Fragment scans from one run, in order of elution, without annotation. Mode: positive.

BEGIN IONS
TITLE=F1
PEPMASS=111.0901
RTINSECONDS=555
83.0624 73
88.0026 104
97.0090 82
106.0149 178
111.0895 999
END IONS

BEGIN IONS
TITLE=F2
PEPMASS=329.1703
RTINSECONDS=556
90.9760 999
137.0556 284
158.9647 988
207.1229 311
236.0654 191
240.2331 186
255.1054 213
327.1368 224
327.1661 191
327.2113 180
END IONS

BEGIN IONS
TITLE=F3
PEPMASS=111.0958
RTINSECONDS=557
99.5129 433
108.5193 999
109.5169 433
END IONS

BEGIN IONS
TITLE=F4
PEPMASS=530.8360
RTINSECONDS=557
87.9771 145
90.9756 246
158.9656 195
167.1000 86
226.9507 999
275.0800 89
309.1882 91
314.8723 84
316.9628 107
437.9356 91
END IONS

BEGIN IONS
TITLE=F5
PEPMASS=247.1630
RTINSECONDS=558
80.9463 52
83.0623 47
124.0866 999
132.0509 35
148.0862 100
162.1270 36
165.1155 41
187.0865 36
189.0620 38
247.1665 146
END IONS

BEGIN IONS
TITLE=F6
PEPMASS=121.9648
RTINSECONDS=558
121.0801 227
121.9640 689
122.0715 546
122.0979 999
END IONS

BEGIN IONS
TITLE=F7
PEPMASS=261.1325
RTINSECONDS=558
90.9748 166
123.0475 58
123.9374 53
126.0267 209
158.9646 49
192.0238 42
218.1636 51
232.9779 42
245.1378 51
261.1311 999
END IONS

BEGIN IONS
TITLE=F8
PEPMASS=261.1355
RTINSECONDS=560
90.9748 999
126.0247 757
147.9997 419
149.0703 306
158.9693 322
163.1224 371
195.9695 387
202.0877 403
203.1188 387
204.1106 516
END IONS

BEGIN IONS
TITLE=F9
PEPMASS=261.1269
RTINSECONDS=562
90.9756 92
124.0884 45
126.0280 118
147.0876 59
157.9877 52
163.1233 47
164.1057 61
218.1460 42
244.1168 61
261.1292 999
END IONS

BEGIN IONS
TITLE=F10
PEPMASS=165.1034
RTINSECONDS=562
83.0599 98
84.0417 41
107.0606 76
121.0637 30
123.0950 59
124.0503 34
124.0864 999
125.0708 172
126.0815 40
148.0851 323
END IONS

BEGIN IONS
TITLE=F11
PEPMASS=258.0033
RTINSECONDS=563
87.9647 69
90.9756 999
104.0072 269
120.9848 63
126.0283 55
190.9919 55
192.0189 69
203.0934 52
243.1447 104
END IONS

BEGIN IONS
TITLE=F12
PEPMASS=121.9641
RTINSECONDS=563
83.0595 265
91.0544 185
93.0405 172
98.1339 126
121.9673 999
END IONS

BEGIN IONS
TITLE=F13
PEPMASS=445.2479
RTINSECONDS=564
90.9755 250
158.9582 158
169.9889 109
195.9696 137
231.0084 120
238.9453 120
399.2418 127
443.2198 102
443.2931 281
443.3331 999
END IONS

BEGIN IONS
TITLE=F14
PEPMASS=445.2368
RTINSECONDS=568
80.9469 106
147.0133 98
181.0779 89
191.0219 96
195.9695 214
314.9691 91
399.2343 233
443.1150 135
443.3388 687
445.2418 999
END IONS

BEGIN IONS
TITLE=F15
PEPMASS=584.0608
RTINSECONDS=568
81.0295 267
195.9709 357
263.9510 193
467.9264 155
471.1852 138
494.8965 264
535.9056 299
582.2834 223
582.3708 999
584.0580 720
END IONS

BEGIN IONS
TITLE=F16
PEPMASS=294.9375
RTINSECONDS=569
90.9759 999
103.9895 71
107.0624 71
158.9617 707
161.0150 90
169.0318 73
226.9505 658
234.1358 73
254.1426 83
293.1414 161
END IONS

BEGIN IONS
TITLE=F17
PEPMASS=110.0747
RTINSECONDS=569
88.0045 56
110.0714 999
END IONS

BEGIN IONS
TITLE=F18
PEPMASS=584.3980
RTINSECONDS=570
90.9765 340
195.9738 681
253.9287 391
263.9542 279
295.8960 296
368.9507 357
383.1251 285
582.3665 837
582.8694 670
584.3965 999
END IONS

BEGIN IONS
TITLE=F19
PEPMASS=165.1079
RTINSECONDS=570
81.0420 33
82.0660 37
96.0832 41
107.0614 52
109.0997 37
124.0865 999
125.0805 179
126.0690 35
136.0943 40
148.0851 267
END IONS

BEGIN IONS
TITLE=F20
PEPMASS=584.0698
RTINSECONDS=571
226.9512 194
263.9534 176
264.1829 145
368.9488 136
399.9357 179
467.9229 130
494.8855 176
581.2844 154
582.3711 482
584.0610 999
END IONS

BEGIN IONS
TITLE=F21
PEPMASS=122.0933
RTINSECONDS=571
121.0813 174
121.9665 999
122.0728 323
122.0971 932
END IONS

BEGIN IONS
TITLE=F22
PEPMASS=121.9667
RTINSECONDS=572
83.0613 38
103.1096 76
121.9661 999
END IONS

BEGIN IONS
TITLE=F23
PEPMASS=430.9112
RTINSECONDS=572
90.9759 481
101.0723 102
132.9915 131
158.9629 122
170.0299 145
190.0192 125
226.9494 999
228.9655 125
428.3130 179
429.2766 233
END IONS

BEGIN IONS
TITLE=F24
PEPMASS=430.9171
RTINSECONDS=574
90.9748 246
157.9900 97
158.9616 342
226.9502 999
316.9630 97
317.9753 76
362.9214 172
428.3093 184
429.2816 451
429.3155 290
END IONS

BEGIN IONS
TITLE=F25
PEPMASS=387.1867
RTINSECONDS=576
111.1193 160
148.0128 144
150.9875 138
151.0122 260
168.0357 204
184.8859 282
216.9241 403
218.9180 188
385.2185 276
385.2526 999
END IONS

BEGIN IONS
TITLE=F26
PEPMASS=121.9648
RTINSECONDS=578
120.0819 206
121.9662 999
END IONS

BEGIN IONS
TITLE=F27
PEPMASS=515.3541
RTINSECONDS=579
89.0626 110
195.9721 147
226.9540 160
237.0976 106
263.9568 106
277.1570 125
331.9476 197
469.3139 110
513.3174 150
515.3538 999
END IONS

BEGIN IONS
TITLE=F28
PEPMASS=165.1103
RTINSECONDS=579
83.0604 33
84.0438 79
107.0596 60
109.0791 39
124.0867 999
124.1171 42
125.0731 106
126.0705 36
148.0867 185
165.1129 303
END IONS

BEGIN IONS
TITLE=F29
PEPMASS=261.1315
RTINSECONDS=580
90.9751 94
126.0278 126
180.1097 37
184.9794 45
200.0417 51
202.0927 33
217.1605 54
245.1499 32
258.0633 33
261.1299 999
END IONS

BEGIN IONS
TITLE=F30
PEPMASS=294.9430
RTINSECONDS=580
90.9769 773
158.9623 999
162.9647 110
168.0361 139
190.0146 230
213.0420 116
221.1107 152
223.0837 116
226.9526 394
293.1386 204
END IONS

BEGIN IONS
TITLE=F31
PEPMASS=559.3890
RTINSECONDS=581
140.0749 144
216.9227 137
226.9517 362
255.0589 118
325.1640 129
391.9679 118
515.3179 189
556.3692 137
557.3082 137
559.3819 999
END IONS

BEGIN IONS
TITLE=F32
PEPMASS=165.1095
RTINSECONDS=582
81.0435 32
83.0592 131
107.0626 31
110.0277 34
124.0873 999
125.0838 136
138.1056 58
148.0861 196
149.0728 27
165.1077 270
END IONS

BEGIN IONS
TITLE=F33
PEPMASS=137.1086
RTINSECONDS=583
96.0827 74
110.0675 35
110.0795 35
110.0959 39
119.0609 46
121.0727 66
137.1071 999
END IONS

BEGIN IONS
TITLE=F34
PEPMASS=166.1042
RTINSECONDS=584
84.0433 31
107.0576 32
109.0769 38
123.0878 37
124.0864 999
125.0729 66
125.0854 68
148.0908 77
149.0839 47
150.0682 26
END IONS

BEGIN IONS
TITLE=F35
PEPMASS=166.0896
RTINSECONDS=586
83.0597 33
84.0452 76
107.0627 80
123.1263 23
124.0866 999
125.0724 56
126.0903 42
127.0945 26
148.0859 58
164.1221 29
END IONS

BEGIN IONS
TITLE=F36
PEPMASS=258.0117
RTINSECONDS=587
87.9753 232
90.9758 999
130.0424 81
145.0561 73
146.0992 99
190.0245 146
190.8980 63
191.0720 78
199.1183 73
208.9179 128
END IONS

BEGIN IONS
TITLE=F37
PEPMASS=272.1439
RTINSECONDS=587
125.0839 176
135.0043 176
148.0847 450
149.0775 148
153.0072 154
230.1420 999
231.1226 653
233.8195 176
243.1122 137
270.2829 307
END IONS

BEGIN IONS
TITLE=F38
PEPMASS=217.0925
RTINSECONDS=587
80.9470 727
82.9441 342
90.9762 999
95.0843 298
121.0654 184
134.0928 219
148.9420 333
164.0885 167
173.9868 193
175.1030 570
END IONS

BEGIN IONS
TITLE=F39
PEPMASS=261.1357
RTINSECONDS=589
90.9790 494
107.9688 301
110.8976 301
126.0241 999
127.0134 301
158.9659 313
165.0983 289
192.0177 289
193.0656 385
217.1064 337
END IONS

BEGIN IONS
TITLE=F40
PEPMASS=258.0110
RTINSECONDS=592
90.9768 999
148.0106 90
183.1010 106
189.0177 87
190.0202 277
191.0145 155
218.1012 103
219.1792 93
234.0567 84
242.1548 90
END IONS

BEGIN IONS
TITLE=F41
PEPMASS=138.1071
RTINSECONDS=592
77.9271 48
110.0726 55
119.0579 48
138.1033 999
END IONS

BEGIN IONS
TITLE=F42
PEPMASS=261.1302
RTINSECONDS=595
80.9506 42
90.9772 149
126.0265 236
137.0956 36
148.0076 45
203.1376 52
219.2030 63
257.9611 58
259.1956 36
261.1295 999
END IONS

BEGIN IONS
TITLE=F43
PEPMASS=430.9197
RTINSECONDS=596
90.9759 101
122.9859 65
158.9402 60
158.9621 125
226.9524 999
227.9549 97
346.9659 67
428.2316 79
428.3072 138
429.2862 309
END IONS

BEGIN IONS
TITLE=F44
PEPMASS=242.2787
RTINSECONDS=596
90.9739 805
103.0326 324
107.9656 999
112.0752 241
173.9933 241
195.9553 352
213.1210 296
222.1562 241
225.0534 324
226.1077 287
END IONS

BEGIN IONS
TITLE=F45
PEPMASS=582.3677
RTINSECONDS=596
82.9447 254
177.1228 206
195.9623 254
235.9692 236
243.9396 224
263.9573 563
331.9457 206
399.9224 375
559.3726 254
582.3746 999
END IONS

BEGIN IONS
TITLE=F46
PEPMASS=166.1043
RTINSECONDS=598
83.0593 80
84.0443 92
107.0602 28
123.0962 36
124.0861 999
125.0845 58
126.0550 26
140.0794 31
148.0837 88
150.0561 27
END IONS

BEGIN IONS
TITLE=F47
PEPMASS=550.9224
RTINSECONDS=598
107.9719 421
158.9670 421
170.0285 999
195.9701 609
279.0800 437
355.2023 437
387.9943 515
491.3424 468
549.2788 656
549.3206 421
END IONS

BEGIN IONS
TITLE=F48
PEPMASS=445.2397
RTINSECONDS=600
80.9468 104
147.0133 104
195.9719 133
263.9603 210
311.1693 143
331.9481 179
399.2400 225
443.2999 230
443.3327 571
445.2409 999
END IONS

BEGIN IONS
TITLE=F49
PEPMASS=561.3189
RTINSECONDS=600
143.9900 68
158.9608 102
169.9983 68
226.9535 341
355.8854 68
515.3233 122
559.3051 70
559.3804 999
559.5108 420
561.3241 973
END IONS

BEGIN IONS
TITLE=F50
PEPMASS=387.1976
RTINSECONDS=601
82.9456 65
123.0285 92
148.0123 68
170.0235 68
192.0093 57
195.0989 92
385.1958 69
385.2527 305
385.2985 65
387.1978 999
END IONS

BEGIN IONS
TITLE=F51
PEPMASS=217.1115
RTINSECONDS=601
80.9479 999
82.9443 131
90.9769 522
148.0065 131
148.9364 131
150.9410 104
173.9879 118
176.1000 176
190.0806 144
201.0727 215
END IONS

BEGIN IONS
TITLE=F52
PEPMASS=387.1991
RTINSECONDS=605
87.9757 102
90.9798 91
116.8742 77
117.0724 102
168.0364 148
169.0407 71
190.0195 110
216.9197 83
385.2576 240
387.2003 999
END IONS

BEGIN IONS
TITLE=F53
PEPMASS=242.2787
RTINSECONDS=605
85.1000 630
86.1038 297
87.9790 297
90.9764 999
109.0726 369
158.9607 500
174.9401 357
195.9725 345
203.1389 321
213.9740 678
END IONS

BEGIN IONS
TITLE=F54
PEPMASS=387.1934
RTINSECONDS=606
137.0577 99
148.0075 83
168.0400 104
170.0308 74
191.0105 134
241.9750 66
341.1955 122
385.1705 76
385.2506 241
387.1976 999
END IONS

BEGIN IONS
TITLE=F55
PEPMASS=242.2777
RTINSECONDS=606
90.9772 287
107.9631 985
131.0925 438
159.0768 219
195.9675 999
198.9564 287
216.1220 246
226.0020 397
228.1027 301
END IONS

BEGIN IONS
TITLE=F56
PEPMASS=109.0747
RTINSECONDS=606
94.0640 62
109.0750 999
END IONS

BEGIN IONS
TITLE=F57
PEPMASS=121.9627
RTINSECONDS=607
79.0509 152
108.9441 89
121.9660 999
END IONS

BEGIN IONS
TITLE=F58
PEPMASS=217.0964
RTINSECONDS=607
87.9723 291
90.9760 999
130.9926 509
148.9137 454
158.0821 418
158.9646 490
159.0893 436
176.0748 418
177.0708 363
END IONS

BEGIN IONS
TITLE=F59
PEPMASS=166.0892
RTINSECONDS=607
80.9472 14
83.0609 42
84.0453 54
85.0439 21
107.0583 25
123.0893 22
124.0864 999
125.0708 74
125.0888 27
148.0892 132
END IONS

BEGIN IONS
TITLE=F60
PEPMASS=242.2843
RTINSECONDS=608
85.0997 122
90.9687 44
106.9335 52
107.9659 197
175.0341 47
195.9705 57
200.0848 75
213.9772 47
226.1058 62
242.2881 999
END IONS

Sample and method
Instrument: impact
Method: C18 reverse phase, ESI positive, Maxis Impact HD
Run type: blank
Project: Malawi Legume Study
